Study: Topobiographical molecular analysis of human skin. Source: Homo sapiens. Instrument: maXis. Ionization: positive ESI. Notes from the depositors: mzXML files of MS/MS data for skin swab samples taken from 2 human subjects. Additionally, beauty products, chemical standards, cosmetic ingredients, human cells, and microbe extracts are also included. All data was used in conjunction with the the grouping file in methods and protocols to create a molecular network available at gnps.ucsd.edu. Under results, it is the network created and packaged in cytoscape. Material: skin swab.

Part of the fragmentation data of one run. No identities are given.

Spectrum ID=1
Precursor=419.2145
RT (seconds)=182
mz  Abundance
115.0545  16
117.0710  16
128.0624  13
129.0678  8
144.0577  6
145.0643  28
155.0591  8
156.0570  15
157.0642  8
167.0700  39
173.0591  35
174.0652  8
190.0619  23
191.0677  7
203.0730  9
205.0859  100
206.0886  21
207.0657  8
217.0852  47
218.0857  10
219.0807  8
219.1007  7
235.0954  49
236.1003  7
247.0939  11
248.0990  9
265.1086  47
266.1099  11
272.0681  6
330.1082  29
331.1131  21
351.1216  11
371.1465  7
383.1480  31
384.1502  6
401.1621  24

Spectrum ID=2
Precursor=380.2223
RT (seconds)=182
mz  Abundance
105.0386  9
121.0320  6
121.0626  12
125.0922  6
139.0594  6
142.0339  7
143.1046  6
147.1064  7
149.0578  15
150.0655  11
171.0573  7
171.1040  20
179.1068  12
181.0517  6
189.1124  15
190.1108  6
191.1044  8
195.1008  6
196.1756  7
219.1413  7
233.0923  7
245.0621  7
247.7241  6
248.1395  100
249.1429  24
250.1331  8
252.1812  8
259.0694  7
260.1040  6
285.1044  6
308.9585  7
329.1810  7
338.0742  6
343.1120  6
343.1415  6
371.1429  6

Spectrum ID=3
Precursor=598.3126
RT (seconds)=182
mz  Abundance
116.0642  8
121.1020  9
137.0574  7
145.0615  7
149.0589  8
161.0564  8
167.0713  12
173.0613  12
174.0656  7
181.0945  8
190.0616  36
191.0710  8
203.0800  11
205.0864  48
206.0880  10
217.0863  52
218.0880  11
223.1057  10
227.0568  14
232.1372  8
235.0975  20
245.0695  12
263.1086  11
265.1063  100
266.1093  9
275.1057  8
276.1455  8
337.1103  14
355.9539  9
401.1601  18
403.1592  8
407.2373  8
415.1679  28
422.1946  9
504.1692  8
587.2239  9

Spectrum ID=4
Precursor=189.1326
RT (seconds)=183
mz  Abundance
93.0679  2
97.1013  21
98.1067  6
101.0552  3
101.0958  2
107.0852  19
108.0874  2
114.0554  3
115.0534  3
121.0495  3
123.1189  3
125.0959  100
126.0997  11
131.0476  3
133.1029  2
135.0786  7
136.0863  2
143.1070  8
145.0994  3
153.0917  17
154.0938  9
159.0442  3
171.1012  43
173.1309  2
174.1238  3
177.0983  3

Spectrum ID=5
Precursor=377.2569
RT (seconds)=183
mz  Abundance
97.1021  3
99.0839  3
105.0349  3
105.0672  4
107.0868  3
108.0860  3
109.1036  4
122.1062  3
125.0954  11
132.0852  3
135.0826  3
137.0924  3
146.0354  3
153.0921  5
155.0661  3
171.1023  97
172.1039  7
175.0406  3
179.0696  5
181.0775  3
187.1319  3
189.1122  100
190.1145  14
191.1183  4
195.0661  3
195.1661  4
201.1045  3
203.0744  3
231.0873  3
279.1404  3
281.1570  3
283.0738  3
324.2256  3
331.1210  4
339.2122  3
375.1955  4

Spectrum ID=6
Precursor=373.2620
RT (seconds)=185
mz  Abundance
95.0858  7
105.0732  3
107.0830  2
109.0652  2
109.1001  15
110.1049  3
113.1018  3
119.0870  6
121.1019  3
123.1166  2
133.1003  4
135.1168  20
136.1195  4
147.0413  4
149.1330  2
151.1129  4
151.1488  5
175.1488  15
176.1512  3
179.0698  2
193.1584  33
194.1617  7
209.1518  2
211.1689  100
212.1731  15
213.1714  4
219.0653  3
261.0700  2

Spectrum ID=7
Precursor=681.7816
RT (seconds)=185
mz  Abundance
92.0645  5
128.0626  5
145.0974  4
171.1127  9
172.1329  5
179.1014  6
183.8392  4
195.1576  5
204.1211  5
217.0830  5
228.1333  5
259.1653  5
300.2112  5
307.1550  8
324.1323  5
337.1037  53
338.1087  19
339.2136  5
365.1366  100
366.1402  32
367.1449  10
371.0815  4
381.1940  5
395.2046  8
399.1929  6
481.6841  6
491.2082  4
495.1731  5
508.3226  7
517.0798  4
521.0204  5
590.0166  5
617.5596  6
618.1663  5
677.0023  5
679.2438  6

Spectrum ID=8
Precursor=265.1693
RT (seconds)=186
mz  Abundance
99.0429  10
107.0501  13
107.0814  8
121.1063  8
124.0803  8
130.0509  8
131.0884  9
134.1012  8
146.0713  11
149.0612  11
149.0916  10
151.0779  8
167.1085  10
171.1159  8
173.0606  8
173.1221  14
174.9694  9
189.1280  15
191.1078  16
192.1089  12
201.1249  17
205.0862  26
205.1193  16
207.1404  12
209.1159  100
218.0675  13
220.1673  15
224.0959  10
229.1445  18
232.1456  10
233.9187  8
237.0742  8
245.2239  8
249.1099  20
249.1476  54
263.1257  39

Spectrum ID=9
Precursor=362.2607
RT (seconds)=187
mz  Abundance
97.0638  4
99.0443  4
105.0331  22
106.0412  5
107.0902  5
125.0633  4
141.0476  4
161.1396  4
163.0751  100
164.0804  11
167.0643  6
172.1068  5
177.1167  5
197.1039  4
208.1315  4
219.1384  4
221.1305  4
223.0880  4
241.0775  5
242.1111  5
250.0972  5
261.0379  5
265.0589  4
270.0965  4
273.1832  4
282.0776  5
285.1782  4
289.0692  6
325.1568  5
330.0977  5
340.7113  5
343.1493  12
344.1575  5
344.2082  6
349.1002  5
359.6732  5

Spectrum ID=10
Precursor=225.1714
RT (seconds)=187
mz  Abundance
99.0472  17
107.0499  15
109.1023  19
111.0457  27
111.0811  15
121.1034  21
123.1188  11
127.0724  11
137.0943  61
139.1091  11
145.0988  22
147.0751  15
147.1233  15
149.0987  14
151.1089  10
160.0336  11
163.1114  21
165.1238  17
171.0087  13
173.0921  12
173.1319  15
181.1218  20
185.1150  11
189.1266  19
191.1068  31
192.0621  11
193.0470  11
204.0928  11
205.0995  26
207.1390  100
208.1390  29
209.1202  11
209.1543  15
223.0924  17
223.1295  22
223.1653  14

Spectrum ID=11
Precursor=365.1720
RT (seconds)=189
mz  Abundance
120.0759  22
123.0438  25
139.1673  20
145.0639  25
147.1185  24
150.0655  31
155.0825  21
161.0236  24
167.0675  23
167.1020  25
168.1110  24
177.0427  20
183.0652  22
185.1625  25
191.0825  22
194.1148  21
197.1151  26
199.0655  22
200.0035  21
201.0537  27
204.1183  22
211.1484  21
215.1045  21
224.0751  22
243.0993  20
248.1407  100
251.0743  21
264.0824  27
279.1125  29
291.2096  29
300.0908  23
301.1180  24
345.1393  23
346.1312  21
347.1677  21
363.1797  25

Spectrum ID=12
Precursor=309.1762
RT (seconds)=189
mz  Abundance
95.0850  5
99.0443  5
106.0374  4
107.0450  9
107.0882  4
111.1210  5
121.0429  5
121.0648  4
126.0949  5
163.0711  4
187.1128  4
207.1013  8
209.1144  4
213.0972  5
214.0967  5
229.0638  6
239.1228  4
245.1430  4
247.1456  4
250.1898  5
258.0113  5
267.1964  4
268.0648  6
281.0269  5
288.1101  5
289.1099  4
289.1336  4
291.1335  100
291.1913  7
292.1381  21
293.1367  7
293.1735  4
294.1893  7
298.1034  4
300.1321  4
307.1519  32

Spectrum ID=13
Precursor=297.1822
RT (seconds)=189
mz  Abundance
99.0403  8
103.0557  16
105.0698  12
106.0742  12
106.9627  7
107.0489  39
107.0853  9
108.0504  15
108.0884  7
109.0558  8
111.0853  7
117.0564  7
119.0845  7
123.0813  15
125.0553  9
125.0967  8
130.9952  7
133.0645  100
134.0690  13
135.0815  17
137.0598  7
140.0835  8
147.0634  13
151.1073  8
155.1098  8
157.0995  8
165.0691  9
191.1059  19
219.0708  8
227.0971  8
237.0919  11
237.1163  8
239.2396  11
250.1395  11
257.2490  13
279.1385  12

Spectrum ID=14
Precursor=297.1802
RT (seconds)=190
mz  Abundance
103.0508  13
104.1013  8
105.0702  42
106.0762  7
107.0496  86
107.0864  7
109.1035  7
115.0544  8
119.0850  8
121.0626  7
121.0976  7
133.0647  100
134.0690  13
135.0810  25
136.0885  12
137.0995  8
140.1235  8
147.0694  7
154.0715  7
156.1092  14
160.1266  7
167.1045  7
177.0896  11
179.0774  8
183.1018  8
191.1084  20
193.0884  8
238.0448  8
249.1405  9
253.1197  9
261.1107  7
265.0880  8
271.2020  7
281.1068  13
295.1542  8
295.1891  7

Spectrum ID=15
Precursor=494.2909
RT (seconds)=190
mz  Abundance
98.9770  7
105.0676  12
107.0490  80
108.0517  18
114.1041  6
121.0626  6
133.0648  29
137.0597  6
143.1164  6
149.0606  25
151.0375  23
157.0595  7
165.0522  6
165.0927  11
177.0912  10
189.0896  6
190.0833  6
191.1082  9
229.0492  6
247.0634  10
255.1192  7
268.0875  6
283.1473  12
297.1479  100
298.1489  15
299.1582  6
314.1979  6
315.1591  77
316.1629  35
321.1521  10
337.0952  9
379.1098  6
404.1737  6
415.1471  6
487.2811  8
494.2931  7

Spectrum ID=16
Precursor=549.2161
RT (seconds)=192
mz  Abundance
95.0451  11
125.0241  10
137.0621  10
147.0823  13
154.0641  10
163.0812  10
181.0484  39
182.0456  10
185.0790  23
193.1658  10
199.0627  10
199.1300  11
217.0948  13
233.0788  14
233.1179  12
251.1152  10
253.0692  10
291.0408  15
292.0414  10
337.1048  100
338.1081  24
341.1850  10
365.1332  15
367.1473  10
394.1286  10
424.1603  10
424.8731  12
446.1270  11
458.1244  10
462.1674  10
485.0763  10
545.6106  12
546.1445  13
546.6488  16
547.1697  15
547.6630  10

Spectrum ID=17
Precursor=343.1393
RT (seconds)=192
mz  Abundance
95.0490  4
99.0438  8
105.0333  48
106.0359  6
107.0469  6
110.0324  6
113.0215  4
121.0648  7
123.0796  4
125.0945  4
127.0366  6
131.0509  4
133.0617  9
137.0592  9
140.0506  5
145.0639  6
155.0720  7
162.0651  7
163.0756  100
164.0763  6
181.0498  81
182.0535  8
185.1127  4
199.0587  7
217.1270  4
249.1876  4
256.1051  5
273.1915  7
283.0782  6
295.1393  5
308.2006  5
312.0906  6
322.0882  4
325.0921  17
327.1485  5
341.1939  6

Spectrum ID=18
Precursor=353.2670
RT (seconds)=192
mz  Abundance
105.0345  12
107.0450  14
140.0670  16
144.0002  14
145.1022  12
147.1161  12
151.0999  12
161.0993  16
165.0957  16
181.0535  18
183.0960  12
202.1094  14
207.1003  13
213.0943  14
217.0772  15
225.1090  13
237.1089  17
238.0786  21
249.0444  17
259.1302  12
263.0914  12
267.0599  23
295.0504  23
297.1532  15
297.6916  17
301.2077  14
303.1638  13
313.0818  14
319.1512  14
333.1659  16
335.1088  15
336.2234  15
343.0900  17
351.1425  17
351.1781  100
351.2147  93

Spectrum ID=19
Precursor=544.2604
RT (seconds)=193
mz  Abundance
125.0618  6
138.0293  5
139.0417  3
140.0467  7
153.0549  15
154.0600  7
171.0648  3
181.0497  100
182.0546  10
185.0811  18
199.0598  9
200.0654  3
233.0846  2
275.0959  2
293.0967  3
325.0939  7
337.1044  28
338.1035  5
343.1020  35
344.1079  7
345.1121  4
499.4918  2

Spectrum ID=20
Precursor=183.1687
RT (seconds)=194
mz  Abundance
99.0433  5
105.0305  6
108.0197  6
110.0370  4
111.0445  7
123.0416  14
123.1210  9
125.0945  6
137.0215  9
138.0242  6
139.0313  6
145.0160  6
153.0559  15
154.0605  13
155.0674  7
156.1371  100
157.1379  11
163.0273  6
163.1142  8
165.0906  7
181.0485  37
181.1187  8

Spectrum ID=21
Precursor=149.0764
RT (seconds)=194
mz  Abundance
105.0334  100
106.0356  15
132.0029  2

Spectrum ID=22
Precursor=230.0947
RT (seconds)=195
mz  Abundance
105.0334  43
106.0382  8
107.0429  4
117.0044  2
129.0907  2
145.0172  2
149.0144  2
149.0600  100
150.0633  15
151.0599  3
158.0928  3
160.9908  9
171.8722  2
179.0005  7
183.0852  3
193.1130  2
197.0119  6
211.0954  61
212.0990  21
213.1000  3
213.1552  2
215.0197  4
215.0782  3
216.0239  3
225.0655  2

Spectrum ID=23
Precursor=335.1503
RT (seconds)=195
mz  Abundance
105.0343  9
126.9268  9
127.1105  7
128.1009  9
145.0136  7
149.0582  21
150.0616  24
151.0730  14
181.0383  7
189.1289  9
208.0541  9
221.1502  7
222.0262  8
230.0688  100
231.0701  16
241.1747  7
249.0468  8
265.1496  8
267.0564  12
268.0647  8
280.1909  8
283.2141  9
284.0479  8
295.0513  13
296.0643  7
297.1703  8
303.0669  9
308.1273  8
312.7090  8
313.0572  11
313.0959  9
316.1251  7
317.1767  9
323.0522  9
325.1533  8
333.1660  17

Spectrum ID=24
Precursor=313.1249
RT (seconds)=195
mz  Abundance
91.0562  7
105.0343  43
109.0288  8
117.0731  8
119.0367  8
127.0410  11
149.0593  100
149.0953  8
150.0627  20
151.0392  37
152.0389  14
152.0621  8
153.0909  9
155.1147  9
159.1134  7
163.0507  7
163.1143  11
169.0494  20
171.1067  8
176.1259  8
177.0717  7
181.0560  7
191.9932  7
192.0511  8
197.1207  8
202.1065  7
205.1308  7
219.1090  7
222.1062  7
236.1162  9
266.1411  9
275.1585  7
279.1377  12
295.0776  14
303.1984  8
311.1688  10

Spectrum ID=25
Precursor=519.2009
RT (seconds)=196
mz  Abundance
125.0611  63
129.0997  66
153.0818  71
184.0792  66
198.0709  58
233.0741  55
241.1006  76
243.1269  61
249.1499  63
251.1498  55
265.1172  55
270.1259  61
275.0892  58
277.0482  63
279.1236  55
290.0639  55
307.0916  58
307.1552  87
314.0887  71
327.1604  61
330.2278  76
337.0916  100
341.1042  63
342.1736  58
352.1082  79
353.1088  55
361.1037  66
362.1283  71
369.1156  74
403.1353  66
407.1416  58
434.1977  58
440.1379  61
440.6678  68
498.4969  79
503.1821  68

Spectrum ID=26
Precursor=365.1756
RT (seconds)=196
mz  Abundance
106.0353  44
122.0688  34
132.8425  36
133.1006  52
137.0947  38
143.1141  43
152.0545  36
152.0741  43
157.0945  36
163.0742  67
166.0986  41
177.0797  38
189.1033  36
195.0988  100
207.1003  34
209.1108  34
211.1108  34
223.2277  34
225.0761  38
235.1396  36
243.1021  62
244.1075  36
247.0861  48
270.0737  34
282.0877  46
299.2337  41
301.2007  36
310.1513  39
319.2009  49
319.6770  48
329.7222  38
330.0508  39
336.1031  43
362.2002  36
363.1089  38
363.1723  100

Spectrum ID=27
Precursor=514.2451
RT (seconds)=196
mz  Abundance
126.0636  11
135.0426  9
139.0401  14
145.0998  11
151.0395  100
152.0482  8
153.0559  11
156.1067  8
169.0473  38
171.0183  9
171.0677  10
172.0234  9
182.0509  9
185.0833  22
186.0822  12
191.1448  19
199.0627  11
211.0617  10
217.0450  9
221.8278  10
253.0692  19
275.0925  14
295.0802  11
295.1209  9
299.1030  11
305.1357  9
313.0918  35
343.1562  9
373.1833  9
373.6982  9
374.6596  10
395.2068  9
401.4883  11
425.1292  10
433.6965  10
477.2915  9

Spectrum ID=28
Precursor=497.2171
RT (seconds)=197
mz  Abundance
93.0304  5
105.0305  5
109.0994  5
112.0240  7
125.0576  14
126.0637  6
138.0298  5
142.0648  5
143.1118  6
151.0390  100
152.0445  13
153.0567  5
154.0595  7
155.0678  7
169.0504  16
170.0619  7
184.0704  5
185.0819  22
195.0106  5
215.0287  5
217.0714  5
227.0971  6
247.0738  5
253.0708  7
267.1235  6
267.2127  8
289.1420  21
295.0803  18
313.0921  22
315.0894  7
334.0797  6
337.1049  21
347.1640  5
446.8708  5
447.9095  5
495.2546  14

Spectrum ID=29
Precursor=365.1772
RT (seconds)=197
mz  Abundance
89.0414  28
122.0381  28
131.0862  27
141.0571  28
144.0409  31
147.0414  31
151.0389  37
161.1321  30
179.0962  37
189.0843  34
191.1045  27
193.1245  34
195.0977  100
199.1778  37
201.0904  31
206.0949  27
209.0591  28
210.1097  30
241.0884  39
251.1279  61
253.0851  30
258.1104  31
261.0413  27
272.1788  31
281.9209  30
283.0872  35
285.0743  27
307.6635  32
309.1753  28
310.2109  37
342.1002  35
347.1900  31
349.2045  31
353.9949  41
363.1728  47
363.2198  63

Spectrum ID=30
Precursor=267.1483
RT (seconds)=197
mz  Abundance
93.0707  35
109.0683  35
109.0994  33
124.9656  33
129.0659  29
134.0368  30
145.0615  25
149.0638  35
152.0840  27
157.0970  32
159.1220  28
163.1143  37
165.0881  27
166.0679  30
167.1083  27
169.1050  29
171.1120  30
183.0960  28
184.1117  28
184.1359  28
195.0934  28
200.0823  32
201.0819  29
202.0812  32
206.1030  32
217.0843  38
220.1374  25
227.0422  43
227.0941  33
231.1357  25
233.0925  27
245.0457  30
247.1300  25
249.1520  46
261.1152  32
265.1376  100
